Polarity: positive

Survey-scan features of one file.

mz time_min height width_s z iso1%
313.907 15.18 2.9e1 8 - -
140.956 15.18 2.7e1 4 - -
504.459 15.18 2.3e1 5 - -
688.670 15.18 2.3e1 6 - -
561.516 15.18 2.2e1 4 - -
649.640 15.18 1.7e1 5 - -
111.977 15.18 1.4e1 5 - -
566.560 15.19 6.0e1 20 1 49
634.619 15.19 4.7e1 5 - -
510.390 15.19 2.7e1 6 - -
642.592 15.19 2.3e1 4 - -
575.543 15.19 2.3e1 5 - -
125.971 15.19 2.1e1 10 - -
124.960 15.19 1.4e1 4 - -
102.509 15.19 1.4e1 9 - -
165.992 15.20 5.3e1 9 - -
525.520 15.20 3.5e1 4 - -
413.305 15.20 3.2e1 7 - -
527.540 15.20 2.5e1 6 - -
101.962 15.20 2.0e1 3 - -
602.568 15.20 5.1e1 9 - -
468.452 15.20 3.5e1 5 - -
117.962 15.20 3.3e1 16 - -
577.545 15.20 2.8e1 5 - -
530.472 15.20 2.7e1 12 - -
507.465 15.20 2.4e1 5 - -
483.470 15.20 2.1e1 7 - -
537.198 15.20 1.8e1 6 - -
180.992 15.20 1.4e1 3 - -
512.515 15.21 5.5e1 5 - -
101.010 15.21 5.2e1 29 - -
591.558 15.21 2.7e1 7 - -
661.651 15.21 1.9e1 4 - -
311.257 15.21 1.8e1 4 - -
515.350 15.22 3.6e1 3 - -
447.250 15.22 3.3e1 5 - -
183.965 15.22 2.8e1 2 - -
494.801 15.22 2.6e1 8 - -
591.549 15.22 2.5e1 3 - -
109.519 15.22 1.3e1 6 - -
